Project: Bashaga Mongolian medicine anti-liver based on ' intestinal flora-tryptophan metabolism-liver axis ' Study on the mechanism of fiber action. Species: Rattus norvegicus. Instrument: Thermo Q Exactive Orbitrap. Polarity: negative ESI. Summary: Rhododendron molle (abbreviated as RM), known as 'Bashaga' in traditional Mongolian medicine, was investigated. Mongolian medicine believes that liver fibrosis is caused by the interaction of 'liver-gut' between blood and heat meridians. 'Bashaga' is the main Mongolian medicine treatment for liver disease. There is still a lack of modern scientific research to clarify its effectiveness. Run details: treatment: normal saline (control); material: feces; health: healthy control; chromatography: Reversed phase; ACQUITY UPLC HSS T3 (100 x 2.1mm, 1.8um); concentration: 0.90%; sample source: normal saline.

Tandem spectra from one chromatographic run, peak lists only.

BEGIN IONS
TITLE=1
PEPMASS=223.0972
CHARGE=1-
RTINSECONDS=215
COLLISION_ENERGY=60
53.0059 16
62.9186 23
69.0331 23
79.9557 100
81.0333 32
94.0282 28
94.0346 21
107.0485 24
110.8529 18
121.0641 22
140.8932 20
158.9300 20
END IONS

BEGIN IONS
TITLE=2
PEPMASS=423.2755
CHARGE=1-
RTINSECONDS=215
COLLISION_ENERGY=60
59.0124 100
61.9867 49
80.9636 32
96.9586 10
118.9127 7
133.0031 7
END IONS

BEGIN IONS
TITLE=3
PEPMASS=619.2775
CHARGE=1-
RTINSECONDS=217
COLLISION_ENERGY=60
51.9175 15
61.9868 100
74.9465 12
79.9558 16
80.9637 38
109.0521 17
120.0807 26
238.7811 15
486.2162 17
END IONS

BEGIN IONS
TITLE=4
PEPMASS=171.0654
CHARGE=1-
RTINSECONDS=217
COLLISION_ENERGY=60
60.8871 12
61.9869 100
122.9111 13
124.8901 56
160.8841 12
END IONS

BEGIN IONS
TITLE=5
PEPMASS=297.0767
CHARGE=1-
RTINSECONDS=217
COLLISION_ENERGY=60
65.0382 9
66.9419 5
67.0173 6
89.0380 6
91.0539 6
93.0333 37
117.0333 30
119.0489 100
120.0524 7
222.0440 5
END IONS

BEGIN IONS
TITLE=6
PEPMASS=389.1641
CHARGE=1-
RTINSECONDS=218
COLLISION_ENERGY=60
61.9869 35
63.0799 5
79.9558 32
79.9815 5
80.9637 100
198.0328 6
END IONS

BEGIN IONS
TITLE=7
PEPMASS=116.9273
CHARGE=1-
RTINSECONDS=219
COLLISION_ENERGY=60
99.9244 100
100.9245 12
116.9273 15
END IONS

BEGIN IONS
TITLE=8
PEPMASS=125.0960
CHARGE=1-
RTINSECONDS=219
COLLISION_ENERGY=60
52.6718 48
55.4584 42
57.2603 49
73.7889 61
76.1286 55
90.8615 58
92.3444 100
108.3292 48
119.9888 51
END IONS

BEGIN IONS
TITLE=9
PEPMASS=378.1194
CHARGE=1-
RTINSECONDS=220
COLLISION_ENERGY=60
61.9869 100
80.1011 4
80.9637 5
195.1456 5
END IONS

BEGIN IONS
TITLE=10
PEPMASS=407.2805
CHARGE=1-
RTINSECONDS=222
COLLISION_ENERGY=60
61.9870 100
79.9557 20
80.9637 70
277.1288 9
282.7847 9
373.3519 10
END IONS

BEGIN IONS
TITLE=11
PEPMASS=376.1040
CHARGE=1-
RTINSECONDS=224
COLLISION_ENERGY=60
61.9869 100
92.3434 2
END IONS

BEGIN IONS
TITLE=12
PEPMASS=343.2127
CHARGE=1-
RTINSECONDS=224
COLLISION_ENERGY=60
59.0123 84
60.0644 79
79.9560 100
105.0316 70
135.8957 89
260.1583 78
277.8174 79
END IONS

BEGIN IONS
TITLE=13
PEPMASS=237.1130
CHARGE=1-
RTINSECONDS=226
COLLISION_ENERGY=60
79.9559 60
81.0331 100
95.1170 46
136.0605 52
END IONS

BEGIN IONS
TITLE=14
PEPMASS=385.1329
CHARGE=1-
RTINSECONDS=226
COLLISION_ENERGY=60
55.0176 4
79.9559 100
80.9637 29
143.1468 4
249.1662 5
260.1969 5
321.6592 6
372.1049 5
372.3087 5
END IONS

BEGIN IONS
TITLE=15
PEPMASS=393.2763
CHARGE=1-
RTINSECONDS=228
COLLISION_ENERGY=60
61.9869 4
69.9057 3
79.9559 100
80.9636 6
246.9152 3
END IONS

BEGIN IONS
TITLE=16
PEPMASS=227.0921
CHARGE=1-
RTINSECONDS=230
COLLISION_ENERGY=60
84.2350 22
85.8302 24
92.3411 100
124.1381 25
188.4030 26
END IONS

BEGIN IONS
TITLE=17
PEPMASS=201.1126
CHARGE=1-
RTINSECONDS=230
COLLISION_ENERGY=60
61.5514 36
70.9294 43
92.3404 100
92.3457 80
93.5514 42
177.6019 49
END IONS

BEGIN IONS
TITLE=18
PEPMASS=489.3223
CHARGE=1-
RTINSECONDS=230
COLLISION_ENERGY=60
52.0443 54
61.9867 100
121.0043 75
199.7900 81
240.7429 70
369.3831 76
460.4805 80
END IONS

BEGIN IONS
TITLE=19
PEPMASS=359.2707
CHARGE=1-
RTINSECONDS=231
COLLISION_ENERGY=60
55.0742 45
61.9868 67
79.9554 59
93.0331 70
95.0489 100
124.9364 51
203.1322 53
291.8888 55
END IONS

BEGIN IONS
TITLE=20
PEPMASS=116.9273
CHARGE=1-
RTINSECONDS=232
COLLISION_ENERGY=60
51.9369 1
69.0790 1
79.9365 1
99.9244 100
100.9246 6
116.9272 14
END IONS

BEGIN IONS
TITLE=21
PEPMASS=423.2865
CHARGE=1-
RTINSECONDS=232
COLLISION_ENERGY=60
55.0761 53
61.9870 78
80.9637 100
234.8116 62
243.2323 72
416.1238 70
END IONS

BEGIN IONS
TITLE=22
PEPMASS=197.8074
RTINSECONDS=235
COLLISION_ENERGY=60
50.0160 12
61.9869 61
70.9251 11
103.9187 13
160.8409 18
162.8385 100
END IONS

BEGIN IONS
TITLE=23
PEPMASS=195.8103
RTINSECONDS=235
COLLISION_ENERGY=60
61.9870 20
103.9190 100
104.9189 1
160.8410 5
END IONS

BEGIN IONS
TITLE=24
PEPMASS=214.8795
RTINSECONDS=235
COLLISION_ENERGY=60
61.9869 54
122.8930 100
123.8934 2
144.0081 8
END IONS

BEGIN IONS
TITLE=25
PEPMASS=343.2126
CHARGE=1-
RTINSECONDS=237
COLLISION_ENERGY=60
52.6549 31
66.0856 29
75.1007 31
92.3417 100
130.2542 41
END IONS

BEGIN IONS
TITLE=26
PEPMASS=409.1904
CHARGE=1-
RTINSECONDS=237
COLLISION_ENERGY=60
61.9868 7
79.9557 12
80.9637 100
218.7583 7
END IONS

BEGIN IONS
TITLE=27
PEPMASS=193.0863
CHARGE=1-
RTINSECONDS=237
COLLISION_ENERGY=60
52.1307 12
61.9868 54
74.6118 11
82.0863 13
92.3416 17
93.7222 13
101.9237 100
104.5323 14
108.6892 14
END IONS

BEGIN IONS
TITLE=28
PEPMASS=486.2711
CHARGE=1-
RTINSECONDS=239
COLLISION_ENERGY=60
61.9870 100
66.9006 4
79.9558 7
120.0026 4
379.7619 5
466.6800 5
END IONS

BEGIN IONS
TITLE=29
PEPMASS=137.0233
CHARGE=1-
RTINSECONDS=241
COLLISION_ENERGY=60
65.0381 11
93.0332 100
94.0364 4
END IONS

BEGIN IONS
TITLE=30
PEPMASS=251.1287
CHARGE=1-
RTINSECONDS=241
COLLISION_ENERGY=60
72.5786 81
93.4689 89
95.2981 92
122.4992 83
220.2296 96
224.0941 100
END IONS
